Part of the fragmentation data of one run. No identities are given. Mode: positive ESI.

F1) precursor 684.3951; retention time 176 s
#Product m/z,INTENSITY
70.012,4.4
86.048,9.8
133.022,3.3
155.047,2.6
185.136,4.8
197.101,3.6
213.062,7.3
213.134,2.5
215.114,17.0
217.094,4.0
229.132,2.1
230.090,100.0
231.092,11.2
243.112,90.7
244.115,14.5
254.130,2.8
312.177,2.1
328.208,3.0
329.169,8.6
340.174,2.2
342.190,3.5
356.206,51.7
357.210,10.2
427.285,6.0
455.281,12.9
456.283,3.1
470.256,2.4
684.396,2.6

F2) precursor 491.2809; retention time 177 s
#Product m/z,INTENSITY
70.011,14.6
72.028,2.0
86.047,2.3
110.028,2.3
116.028,2.3
120.040,8.0
129.063,3.2
136.038,43.6
137.041,4.0
155.048,1.0
183.084,1.1
183.120,4.7
190.094,1.2
199.080,4.4
201.097,1.8
211.118,1.3
217.107,3.0
227.079,4.9
229.095,3.5
229.131,100.0
230.135,13.6
231.138,1.5
235.121,15.6
236.125,2.4
245.107,12.8
246.110,2.3
263.120,2.7
344.169,4.3

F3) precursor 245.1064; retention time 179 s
#Product m/z,INTENSITY
70.012,19.5
84.031,9.5
86.047,32.1
87.050,4.5
91.006,3.3
98.014,13.5
103.009,9.1
110.029,10.7
111.983,5.0
120.040,90.4
121.043,6.9
125.031,3.6
126.038,3.9
129.063,3.3
131.010,4.6
137.035,6.5
141.064,4.4
148.042,2.7
153.030,17.4
153.860,2.7
154.039,100.0
155.043,9.7
168.886,3.0
172.080,12.3
185.964,3.8
200.989,7.5
217.108,3.8
245.107,13.2

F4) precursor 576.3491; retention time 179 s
#Product m/z,INTENSITY
70.012,5.9
86.048,3.1
110.028,34.4
116.029,15.1
129.063,2.7
138.028,9.0
171.045,3.1
178.104,17.1
183.120,63.3
184.123,7.3
206.102,4.7
211.118,67.9
212.122,9.0
223.131,100.0
224.134,13.0
229.131,17.8
230.133,2.6
234.102,2.8
251.129,80.0
252.132,11.6
324.215,3.6
326.193,38.8
327.196,7.4
433.287,3.4
439.284,5.2
461.282,14.0
462.284,3.4
576.349,20.4

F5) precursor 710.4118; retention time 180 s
#Product m/z,INTENSITY
70.011,9.7
72.028,13.5
86.047,13.0
155.047,20.4
169.102,13.5
181.067,8.5
197.101,17.2
199.080,19.5
209.066,19.2
215.114,100.0
216.117,11.3
227.079,20.7
230.091,22.5
244.107,10.4
272.142,57.5
280.147,36.1
308.145,21.5
326.158,37.1
327.159,8.6
385.236,28.6
393.240,30.0
421.237,18.9
439.248,27.6
440.251,9.5
478.262,23.7
496.272,30.6
497.274,9.2
710.412,65.9

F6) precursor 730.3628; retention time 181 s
#Product m/z,INTENSITY
70.012,8.8
84.031,1.7
129.063,6.2
130.047,1.7
147.077,9.9
167.049,2.1
217.109,23.4
218.111,3.3
226.131,14.0
227.133,1.5
229.130,2.1
230.090,5.1
243.059,2.0
244.144,98.7
245.106,5.4
245.147,12.6
246.150,1.6
257.074,1.5
312.123,1.7
340.119,21.8
341.123,4.8
358.123,1.7
391.225,4.7
459.200,5.2
487.196,3.8
488.283,14.0
489.285,4.7
730.363,100.0

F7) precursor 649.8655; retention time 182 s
#Product m/z,INTENSITY
70.012,4.5
86.047,3.5
133.022,3.3
169.102,2.2
197.100,3.2
213.061,7.1
215.114,2.2
226.094,5.4
229.130,3.1
230.090,100.0
231.093,11.0
243.113,1.9
244.107,13.0
245.109,1.7
310.197,3.1
329.168,4.8
336.178,2.1
339.189,4.0
357.201,1.7
364.174,1.6
428.207,2.2
429.229,2.1
440.245,4.1
468.240,8.7
469.242,2.2
581.329,5.9
582.331,2.0
647.326,2.0

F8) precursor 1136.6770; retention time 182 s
#Product m/z,INTENSITY
226.095,4.8
230.091,6.1
284.107,7.8
339.191,3.9
397.199,9.5
468.240,8.5
496.272,8.3
581.327,9.2
610.324,5.6
625.320,4.1
680.399,13.7
681.404,6.4
686.399,10.7
687.405,5.0
709.394,5.8
808.497,8.7
825.440,14.1
826.443,4.9
838.439,3.7
907.567,32.1
908.570,15.0
909.516,6.4
923.418,27.3
924.423,11.8
925.430,3.9
1038.554,7.7
1039.557,4.6
1136.677,100.0

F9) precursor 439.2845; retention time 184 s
#Product m/z,INTENSITY
70.011,18.6
84.031,2.4
86.048,18.8
98.014,4.4
110.028,5.6
116.029,21.6
120.039,6.1
126.015,3.9
129.063,5.6
136.039,3.2
169.101,2.6
183.120,100.0
184.122,10.4
185.134,5.4
188.042,3.0
211.118,85.3
212.122,9.6
213.133,5.2
229.131,23.9
230.133,3.3
255.066,2.3
257.082,2.4
324.214,8.7
325.215,2.2
326.194,11.7
327.197,2.1
437.145,2.1
439.285,6.0

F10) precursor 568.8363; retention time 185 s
#Product m/z,INTENSITY
70.011,6.4
86.048,3.7
129.063,6.4
133.023,5.2
183.119,1.8
186.094,2.9
198.097,2.3
213.061,11.6
215.113,1.8
226.095,14.5
227.096,1.9
228.147,1.8
229.130,2.1
230.090,100.0
231.092,12.8
243.113,3.8
284.108,1.6
329.168,3.5
339.190,9.8
340.191,2.2
356.209,2.7
440.242,2.4
453.276,1.7
468.240,19.3
469.242,6.1
553.333,2.5
566.362,1.7
567.311,2.1

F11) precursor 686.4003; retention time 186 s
#Product m/z,INTENSITY
70.011,2.9
86.048,1.7
112.044,1.9
116.028,1.4
120.040,1.7
155.047,3.6
157.074,2.8
169.076,2.6
183.120,1.6
197.076,4.4
211.119,1.5
215.113,1.7
217.106,1.7
226.094,1.7
229.131,10.0
230.090,2.5
244.109,1.9
245.106,2.0
413.220,4.6
430.249,2.0
441.219,2.5
458.245,1.4
556.287,2.5
573.312,8.3
574.316,2.4
669.374,11.1
670.378,4.3
686.401,100.0

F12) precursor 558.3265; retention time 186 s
#Product m/z,INTENSITY
70.012,9.3
72.028,2.1
86.048,3.1
120.040,2.8
126.015,4.7
129.063,2.3
136.038,4.4
155.048,2.3
159.057,2.5
166.053,2.4
167.086,2.5
169.102,2.3
171.118,8.4
183.119,1.9
195.085,5.2
197.101,2.2
199.117,5.5
200.114,2.1
212.076,1.7
217.108,3.2
229.131,2.9
235.121,2.0
244.144,1.8
263.119,94.8
264.122,13.8
360.180,100.0
361.183,22.0
362.187,3.5

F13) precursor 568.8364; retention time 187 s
#Product m/z,INTENSITY
70.011,6.3
86.048,3.0
115.045,1.7
116.029,1.6
129.063,7.4
133.022,4.7
183.120,3.1
198.097,2.1
211.118,1.6
213.062,12.8
215.114,2.1
226.095,16.1
227.097,2.4
228.147,1.7
229.131,2.2
230.090,100.0
231.092,11.9
243.113,3.3
329.169,2.7
339.190,11.6
340.191,2.3
356.209,2.2
371.183,1.9
440.245,2.1
468.239,20.1
469.243,5.3
553.334,2.8
567.312,2.7

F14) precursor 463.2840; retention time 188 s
#Product m/z,INTENSITY
70.011,29.1
72.028,16.1
83.995,12.6
84.031,14.2
86.047,52.2
102.009,15.8
118.045,36.2
120.040,19.8
129.063,61.5
183.120,14.2
197.101,13.4
198.096,27.3
216.097,12.9
217.108,19.5
221.103,13.5
226.095,100.0
227.082,21.8
229.131,13.7
231.149,21.6
245.105,14.8
249.101,25.3
269.132,12.6
279.116,35.4
297.128,27.4
315.141,22.5
339.190,51.3
340.191,15.9
453.276,28.2

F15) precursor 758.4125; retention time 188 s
#Product m/z,INTENSITY
70.012,4.0
171.081,3.2
199.080,7.0
217.109,16.6
218.112,2.5
227.079,22.3
228.082,2.6
229.094,4.7
245.106,13.1
246.110,2.1
247.107,4.6
268.146,11.7
269.149,1.7
316.150,2.3
326.157,3.6
344.169,100.0
345.172,17.9
346.174,2.5
387.230,4.7
415.226,4.5
471.218,4.0
491.246,7.7
492.250,2.4
588.303,36.1
589.305,13.7
590.307,2.9
659.343,3.8
758.413,10.2

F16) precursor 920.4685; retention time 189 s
#Product m/z,INTENSITY
217.107,4.8
227.079,11.7
245.107,6.0
249.102,11.6
251.118,7.7
261.104,9.7
279.116,24.9
297.129,5.6
315.140,8.3
344.169,100.0
345.172,19.4
346.167,6.8
471.218,5.4
491.246,5.2
493.240,20.0
494.244,5.7
523.252,19.9
524.255,5.3
588.303,69.4
589.305,27.8
590.307,5.5
758.412,5.3
836.425,17.1
837.428,8.5
848.424,8.6
866.436,22.1
867.440,11.2
902.457,8.8

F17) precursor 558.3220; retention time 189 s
#Product m/z,INTENSITY
70.011,7.2
86.047,4.1
120.040,5.5
129.063,4.3
136.038,38.6
137.041,4.5
155.047,6.9
171.117,5.3
183.120,7.1
199.117,4.3
217.108,22.6
218.112,3.9
229.131,7.2
235.121,22.6
244.144,16.2
245.106,13.2
252.114,5.2
263.119,47.9
264.122,8.6
304.677,4.2
337.210,16.0
338.211,4.8
360.180,100.0
361.183,22.0
362.188,4.8
365.207,15.3
366.209,4.9
426.746,7.7

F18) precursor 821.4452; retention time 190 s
#Product m/z,INTENSITY
70.012,5.0
127.047,4.7
155.047,13.6
169.102,44.8
197.101,10.6
215.114,89.6
216.117,10.0
229.132,4.4
272.141,42.7
273.145,5.3
310.198,9.2
338.121,40.9
339.125,7.6
367.223,12.5
385.235,34.0
386.238,8.1
409.199,48.2
410.203,10.0
437.196,100.0
438.199,23.3
522.288,8.3
550.285,46.9
551.288,12.7
581.365,24.3
582.367,8.4
607.309,32.5
608.311,10.4
821.446,4.5

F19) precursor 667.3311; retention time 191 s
#Product m/z,INTENSITY
70.012,13.8
116.028,42.4
120.040,19.7
136.039,7.1
147.042,10.1
185.063,20.3
215.115,7.8
217.108,30.8
226.132,17.2
227.079,44.2
229.131,22.7
230.090,7.0
233.072,39.7
244.108,75.4
245.104,34.4
261.070,14.9
278.132,9.3
296.142,9.0
341.169,100.0
342.172,21.0
388.159,8.4
395.220,12.2
441.233,6.8
479.751,7.8
537.282,13.4
537.786,8.3
542.262,6.8
633.338,9.5

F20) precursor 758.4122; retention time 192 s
#Product m/z,INTENSITY
70.012,3.8
171.081,3.3
199.081,7.1
215.114,2.4
217.108,17.0
218.112,2.3
227.079,22.8
228.082,2.6
229.094,4.7
229.131,2.6
245.106,13.8
246.109,2.2
247.108,4.8
268.146,12.0
316.151,2.4
326.157,4.0
344.169,100.0
345.172,17.9
346.174,2.7
387.229,4.6
415.226,4.4
471.219,4.1
491.245,8.1
588.302,36.3
589.305,13.5
590.306,3.0
659.344,4.1
758.412,10.0

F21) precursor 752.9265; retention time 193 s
#Product m/z,INTENSITY
70.012,4.7
173.097,5.0
215.114,100.0
216.117,10.9
226.094,13.1
229.131,5.7
230.090,6.1
316.172,14.6
331.148,5.6
340.148,29.3
341.151,6.4
344.170,28.8
357.177,5.5
425.243,8.9
453.240,33.4
454.243,8.2
522.264,7.3
537.300,9.2
540.274,10.9
588.302,14.6
620.339,6.3
625.368,5.9
635.352,16.3
636.345,11.4
638.352,25.7
639.354,8.6
653.364,46.9
654.367,16.0

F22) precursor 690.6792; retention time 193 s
#Product m/z,INTENSITY
104.008,8.7
120.040,21.0
195.085,11.0
212.114,11.2
226.094,16.2
229.131,15.6
269.087,17.0
278.131,8.9
296.144,10.3
323.157,23.1
331.148,38.5
380.160,17.0
395.218,11.4
397.156,12.0
428.207,100.0
429.210,23.9
485.236,15.0
485.738,8.5
526.266,9.1
533.765,9.5
623.815,9.9
632.817,8.3
673.343,16.6
673.848,8.8
674.346,8.6
682.354,17.6
682.855,13.7
687.404,9.7

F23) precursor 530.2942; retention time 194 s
#Product m/z,INTENSITY
70.012,9.8
120.040,7.6
127.047,34.8
128.050,2.7
155.047,51.3
156.050,4.8
183.120,3.9
217.109,3.5
229.131,100.0
230.134,13.7
231.137,1.1
245.106,2.0
256.123,1.3
274.137,2.9
284.122,7.1
285.125,1.5
302.134,5.6
303.137,1.1
371.197,1.1
376.213,3.0
399.194,1.7
530.295,1.9

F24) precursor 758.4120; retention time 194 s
#Product m/z,INTENSITY
70.012,4.3
171.081,2.7
199.080,7.7
215.113,6.5
217.109,17.0
226.095,3.0
227.079,25.4
228.082,3.0
229.094,4.9
229.131,4.8
244.108,2.8
245.106,14.2
246.109,3.0
247.107,5.2
268.146,10.9
326.158,3.6
340.149,3.2
344.169,100.0
345.172,19.5
387.230,4.5
415.226,4.8
471.218,4.2
491.246,7.4
588.302,32.3
589.305,13.1
659.341,3.9
756.407,5.0
758.412,8.7

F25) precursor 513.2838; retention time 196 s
#Product m/z,INTENSITY
70.012,8.7
72.028,6.8
83.995,3.9
101.026,3.8
120.040,10.9
126.015,3.2
148.025,4.3
167.086,4.2
171.118,30.4
195.084,6.6
199.117,9.7
209.066,5.3
217.108,11.3
227.079,6.2
245.092,100.0
246.096,12.5
342.169,26.9
343.171,5.4
355.150,3.5
358.202,8.2
359.201,3.2
427.264,12.6
428.266,3.4
455.260,30.2
456.263,9.6
472.287,14.1
473.291,4.9
486.267,7.3

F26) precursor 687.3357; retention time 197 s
#Product m/z,INTENSITY
70.012,6.6
120.039,6.7
183.120,4.2
212.077,13.8
217.057,15.9
223.132,7.6
226.095,4.4
229.131,100.0
230.134,11.6
251.130,15.2
269.088,4.3
288.102,7.8
323.158,6.0
331.148,10.9
380.161,4.3
397.157,4.1
428.207,26.5
429.209,5.4
439.284,14.9
440.244,18.0
441.246,4.4
461.281,8.9
485.236,4.6
534.216,11.3
647.306,5.1
673.345,5.7
682.355,5.6
685.370,11.6

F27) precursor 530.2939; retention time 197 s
#Product m/z,INTENSITY
70.012,11.5
86.047,2.5
110.027,3.0
116.029,2.1
120.040,9.7
127.047,33.3
128.049,2.8
129.062,3.0
155.047,46.3
156.051,4.6
171.117,3.2
183.120,6.5
217.110,4.3
229.131,100.0
230.135,13.8
245.106,2.8
274.138,3.2
284.121,7.4
302.134,7.3
332.166,2.2
341.173,3.4
376.213,4.4
396.202,5.8
396.702,3.0
397.143,1.9
419.207,3.4
433.186,2.3
467.735,2.9

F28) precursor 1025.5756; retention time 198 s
#Product m/z,INTENSITY
199.117,2.5
245.092,6.0
342.168,9.2
355.149,3.2
356.135,2.3
373.161,5.7
455.260,11.3
456.264,2.9
472.287,3.2
486.265,3.8
555.328,3.7
583.323,34.2
584.326,12.1
585.328,2.8
653.403,8.8
654.406,4.0
682.393,5.1
683.397,2.1
730.382,2.7
781.466,40.4
782.468,19.2
783.473,5.3
810.410,2.6
827.435,100.0
828.438,47.0
829.440,12.5
830.444,2.3
1025.576,52.6

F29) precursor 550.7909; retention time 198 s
#Product m/z,INTENSITY
70.012,12.7
116.029,3.1
120.040,2.9
133.022,5.4
136.038,20.9
155.047,12.0
183.119,13.2
211.118,3.2
213.062,12.0
215.113,3.4
217.108,11.5
229.132,4.5
230.090,100.0
231.093,10.4
235.121,18.8
236.125,3.2
240.150,3.7
245.106,10.1
252.113,11.4
263.119,9.9
337.210,34.2
338.212,6.2
360.179,5.0
365.207,24.9
366.209,5.9
399.194,8.1
400.199,2.5
512.286,3.3

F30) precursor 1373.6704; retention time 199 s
#Product m/z,INTENSITY
212.077,16.5
229.131,34.1
230.090,5.3
440.244,93.1
441.246,23.8
534.216,16.4
553.330,11.4
554.333,5.0
605.257,7.4
619.273,6.7
647.305,10.7
718.348,5.1
755.400,5.0
803.327,4.7
821.339,22.4
822.342,6.4
906.430,11.2
907.432,5.0
916.412,20.4
917.417,10.4
934.423,100.0
935.427,45.4
936.432,14.3
1086.563,8.9
1087.556,4.8
1145.523,12.0
1146.526,7.7
1373.670,74.5

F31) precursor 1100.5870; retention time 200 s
#Product m/z,INTENSITY
217.109,4.8
230.090,13.1
245.107,6.4
263.118,5.3
337.210,18.2
338.213,3.7
360.180,6.9
365.207,36.1
366.209,7.5
399.195,4.2
440.244,7.5
507.256,3.2
577.299,4.4
594.324,100.0
595.325,34.4
596.327,7.0
604.314,3.9
609.341,14.6
610.344,5.1
661.336,3.4
741.397,3.2
838.451,38.1
839.453,18.6
840.454,4.8
871.478,17.7
872.483,8.9
1001.520,3.2
1100.587,91.9

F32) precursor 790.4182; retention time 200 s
#Product m/z,INTENSITY
70.011,4.2
120.040,8.9
136.038,8.6
155.047,9.8
217.108,6.2
229.131,51.1
230.134,6.7
233.105,16.2
245.106,7.0
252.113,3.5
261.104,21.9
262.107,3.6
270.125,3.5
286.159,26.0
287.161,3.8
337.212,4.1
383.219,100.0
384.221,23.4
385.224,3.6
390.173,4.4
408.183,10.5
409.186,3.4
505.240,6.0
530.295,16.2
531.297,5.7
562.266,7.0
627.351,6.9
790.419,92.3

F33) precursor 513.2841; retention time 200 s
#Product m/z,INTENSITY
70.012,12.7
72.028,6.2
83.995,4.1
86.047,4.2
116.029,4.9
120.040,13.2
126.015,5.3
171.118,26.4
195.084,8.0
199.116,7.2
214.115,5.2
217.108,12.8
227.078,8.9
229.131,6.8
245.093,100.0
246.095,10.4
342.168,27.5
343.173,6.7
344.168,4.2
355.152,4.8
358.201,9.2
375.226,4.4
427.264,13.7
428.268,4.8
455.260,29.2
456.264,10.0
472.286,13.7
486.264,6.6

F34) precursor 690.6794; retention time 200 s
#Product m/z,INTENSITY
120.040,23.1
183.119,10.7
195.085,12.1
212.114,15.5
223.130,16.1
226.095,18.3
229.131,61.6
230.089,14.5
230.135,10.2
251.129,24.8
269.087,16.5
278.132,12.0
323.157,24.1
331.147,39.1
380.161,15.1
395.219,13.6
397.155,14.9
428.206,100.0
429.207,23.7
439.285,23.2
461.280,13.4
485.238,18.0
485.736,10.1
526.266,11.7
632.818,11.5
673.345,17.1
682.354,18.0
682.856,12.1

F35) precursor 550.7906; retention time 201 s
#Product m/z,INTENSITY
70.011,14.2
86.048,8.0
110.028,4.8
116.029,8.6
120.040,5.2
133.022,5.3
136.038,24.5
155.047,15.8
183.120,18.8
211.118,6.4
213.061,12.5
215.114,8.5
217.108,14.6
226.133,4.2
229.131,18.9
230.090,100.0
231.092,13.0
235.121,16.3
245.107,14.2
252.112,9.7
263.119,11.6
337.210,29.5
338.213,7.1
360.179,3.9
365.206,24.5
366.211,4.8
399.193,10.7
484.282,4.3

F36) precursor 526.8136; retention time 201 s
#Product m/z,INTENSITY
70.012,11.7
86.047,10.3
143.082,3.1
155.047,5.0
169.102,4.6
171.081,4.5
183.119,5.3
229.131,100.0
230.134,13.4
240.137,3.8
245.107,2.7
313.677,7.2
314.179,3.0
325.197,2.4
327.676,3.1
336.190,2.5
342.191,4.3
376.207,4.5
393.214,2.7
398.737,4.8
399.238,2.5
410.242,3.9
441.758,8.8
442.259,6.6
470.270,2.5
523.332,4.2
524.330,2.2
526.816,4.0

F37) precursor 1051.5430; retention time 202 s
#Product m/z,INTENSITY
229.131,13.9
245.107,3.4
286.158,4.9
341.137,9.3
343.151,7.8
353.138,5.3
371.150,18.8
372.153,3.8
383.219,100.0
384.221,21.4
399.193,5.8
585.271,13.3
586.273,5.2
587.281,3.5
615.281,19.3
616.286,8.3
627.351,50.5
628.353,20.4
629.359,3.9
967.498,12.4
968.502,7.1
979.500,6.4
980.504,5.1
997.511,18.0
998.513,11.4
1033.531,8.0
1034.536,4.6
1051.543,3.9

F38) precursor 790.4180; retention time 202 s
#Product m/z,INTENSITY
70.012,4.5
120.040,9.3
136.038,6.9
155.047,9.0
217.109,5.1
229.131,49.7
230.133,5.3
233.106,12.5
245.106,7.1
252.113,3.1
261.104,19.2
262.108,3.1
270.125,3.2
286.158,21.0
287.162,3.4
337.209,4.2
383.219,100.0
384.222,20.1
385.224,3.1
390.171,3.8
408.181,7.9
505.240,6.0
530.295,13.6
531.299,5.7
562.264,5.3
627.350,9.0
628.353,3.2
790.418,75.2

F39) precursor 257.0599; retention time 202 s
#Product m/z,INTENSITY
95.002,73.6
98.930,67.0
101.905,14.3
107.005,93.3
108.008,10.0
116.944,45.2
119.920,5.2
120.988,13.8
121.024,14.7
123.004,100.0
124.007,8.1
134.959,27.1
135.006,47.5
136.986,33.2
137.933,5.9
152.972,11.6
163.006,54.8
164.009,5.4
165.038,8.8
176.958,7.4
194.972,22.5
197.946,5.4
199.047,14.6
212.984,7.7
215.959,5.0
239.049,10.1
255.043,7.3
257.059,7.8

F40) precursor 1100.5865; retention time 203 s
#Product m/z,INTENSITY
213.098,4.5
217.108,4.9
229.131,6.3
230.090,16.0
245.105,10.1
263.118,7.9
337.210,18.1
338.213,4.7
342.169,4.3
360.179,7.2
365.208,30.5
366.210,8.6
399.189,5.7
428.208,10.6
440.244,8.9
527.279,9.1
594.324,100.0
595.325,35.8
596.326,4.9
609.341,17.7
610.344,6.2
661.332,4.4
838.450,33.7
839.450,17.7
840.453,6.8
871.477,14.7
872.482,9.8
1100.587,74.0

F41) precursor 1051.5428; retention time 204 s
#Product m/z,INTENSITY
229.131,18.4
245.107,5.0
286.159,5.4
341.137,8.8
343.152,7.5
353.137,6.0
371.149,19.2
383.219,100.0
384.221,22.4
385.222,4.0
399.194,7.1
428.205,7.7
468.205,5.3
530.293,3.7
585.269,13.4
615.281,17.7
616.285,7.2
627.350,53.2
628.354,21.2
629.358,4.6
889.490,6.5
967.502,11.5
968.502,6.2
979.505,6.6
997.512,16.4
998.513,10.2
1033.531,6.8
1034.537,3.9

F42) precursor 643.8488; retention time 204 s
#Product m/z,INTENSITY
70.011,11.3
120.040,13.1
195.085,7.7
199.080,19.4
213.098,15.1
226.094,14.7
227.079,41.2
229.095,14.8
229.131,16.5
244.107,26.9
245.098,8.8
247.109,7.7
266.104,9.6
279.152,8.5
307.149,13.8
323.156,7.9
325.167,8.3
331.148,11.6
342.167,23.7
343.171,11.8
344.169,100.0
345.172,21.1
428.204,26.1
455.260,31.4
472.287,8.2
555.326,9.3
583.323,61.7
584.326,23.0

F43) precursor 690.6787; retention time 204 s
#Product m/z,INTENSITY
70.012,9.2
120.039,21.9
169.101,11.4
195.085,12.1
212.114,13.2
226.094,12.4
229.131,38.2
230.091,12.2
244.107,12.2
251.129,11.4
269.086,16.4
278.133,10.5
296.144,10.3
323.156,21.8
331.148,30.6
380.162,16.6
395.223,14.0
397.156,10.9
428.207,100.0
429.211,22.8
439.282,9.9
485.237,12.9
485.739,11.0
623.812,10.6
673.346,16.6
682.353,13.6
682.853,11.8
687.404,9.5

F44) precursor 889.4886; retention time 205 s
#Product m/z,INTENSITY
155.047,2.9
217.109,8.3
229.131,22.1
230.134,2.9
235.121,3.7
245.107,9.9
263.119,9.3
286.158,10.0
287.162,1.7
337.211,2.1
360.180,9.1
361.183,1.8
365.207,2.1
383.219,100.0
384.222,21.3
385.224,3.1
399.194,6.0
479.261,2.2
507.256,3.5
530.294,5.1
604.313,1.7
627.351,39.4
628.354,16.0
629.357,3.2
661.336,3.0
790.419,3.9
791.422,1.9
889.489,26.5

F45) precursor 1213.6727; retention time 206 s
#Product m/z,INTENSITY
230.091,9.9
245.106,3.3
337.210,13.1
365.206,26.2
366.207,5.6
376.216,4.7
383.219,3.4
399.191,4.4
408.182,3.6
440.243,6.5
577.295,4.0
594.324,100.0
595.326,29.6
596.329,7.6
609.339,14.6
610.341,4.7
620.346,5.9
774.424,3.2
838.453,31.7
839.453,16.3
840.461,5.8
889.490,3.1
926.502,3.2
984.563,17.9
985.567,10.1
1001.516,11.2
1002.521,6.0
1213.670,52.5

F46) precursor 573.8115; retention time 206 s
#Product m/z,INTENSITY
70.012,20.6
72.027,10.1
86.047,5.6
110.028,8.0
116.029,16.3
120.039,6.0
171.118,43.8
172.122,5.8
183.119,10.9
187.078,27.7
199.117,21.1
211.119,16.4
215.078,6.0
217.107,9.8
223.130,14.7
229.131,21.1
245.105,8.7
251.129,16.3
326.193,11.7
344.167,10.7
425.203,9.1
425.704,5.7
426.212,25.7
426.711,15.2
474.739,100.0
475.241,62.2
475.742,17.6
476.242,6.4

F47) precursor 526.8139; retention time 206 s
#Product m/z,INTENSITY
70.012,11.6
86.047,13.4
116.029,4.0
120.040,4.1
129.063,3.7
136.037,2.4
143.082,2.9
155.047,5.2
169.102,5.8
171.082,3.3
183.120,7.7
217.108,3.3
229.131,100.0
230.135,12.4
240.139,4.2
313.677,8.5
314.178,3.4
325.195,2.6
342.190,2.5
342.695,2.5
376.207,4.7
398.739,4.7
399.236,2.7
410.242,3.5
441.761,7.9
442.262,4.4
523.334,2.8
526.819,2.5

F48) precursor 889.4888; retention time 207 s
#Product m/z,INTENSITY
155.047,3.4
217.108,9.3
229.131,24.1
230.135,3.3
235.122,4.1
245.107,10.8
246.110,1.7
252.114,1.8
263.119,9.4
286.158,11.6
337.211,2.1
360.181,8.7
361.183,1.9
365.207,2.3
383.219,100.0
384.222,21.6
385.224,3.3
399.194,6.1
479.261,2.3
507.256,3.3
530.296,5.7
604.313,1.9
627.351,37.4
628.355,14.4
629.357,3.1
661.336,2.6
790.420,3.9
889.489,23.5

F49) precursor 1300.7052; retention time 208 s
#Product m/z,INTENSITY
201.096,3.6
230.091,9.1
245.104,3.4
300.175,13.4
337.210,10.4
365.207,26.4
366.209,5.9
399.194,3.5
408.182,3.2
440.243,5.9
463.250,7.0
560.302,4.4
594.323,100.0
595.327,33.9
596.326,6.8
609.341,15.3
610.342,4.8
707.383,6.5
708.387,3.4
838.450,35.0
839.453,15.2
840.458,4.2
861.457,3.5
1001.519,9.8
1002.521,4.6
1071.598,12.9
1072.593,8.4
1300.703,52.8

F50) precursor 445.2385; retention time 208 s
#Product m/z,INTENSITY
70.012,31.0
72.028,8.0
86.049,11.8
110.028,18.9
116.029,13.8
120.039,13.8
127.046,6.9
129.063,10.1
136.038,100.0
137.041,12.4
155.047,31.2
183.120,9.5
217.109,40.4
218.111,7.8
229.131,79.4
230.134,6.6
235.122,41.8
245.107,37.0
246.110,7.0
263.120,19.0
286.159,30.0
302.134,7.2
337.210,5.9
383.221,37.9
384.220,12.2
399.196,30.5
400.196,10.1
441.208,6.9

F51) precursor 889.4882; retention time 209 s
#Product m/z,INTENSITY
70.012,2.0
155.048,3.1
217.108,9.7
229.131,25.8
230.135,3.3
235.122,4.6
245.107,11.2
263.119,10.5
264.123,1.8
286.158,11.6
287.163,2.0
337.212,2.1
360.180,9.5
361.182,1.8
365.207,2.3
383.219,100.0
384.222,20.2
385.225,3.2
399.193,6.0
479.261,2.0
507.257,3.4
530.294,5.6
627.351,36.0
628.354,14.8
629.356,3.0
661.336,2.7
790.417,3.9
889.488,21.8

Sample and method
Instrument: impact HD
Study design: Human gut bacteria were grown anaerobically in diluted BHI supplemented with coffee extract or a chemical mixture to study microbial biotransformation. Cultures of four species are compared with uninoculated medium controls and unsupplemented cultures.
Preparation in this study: Cultures in diluted BHI, anaerobic, 48 h; extracted with 50% methanol-water; UltiMate 3000 UPLC, Kinetex C18 column (50x2.1 mm, 1.7 um), Maxis Impact Q-TOF, ESI positive mode.
Extract: 50% methanol-water
Medium: diluted BHI
Run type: medium control
Time: 48 h
Setting: anaerobic
Treatment: coffee extract
Dataset: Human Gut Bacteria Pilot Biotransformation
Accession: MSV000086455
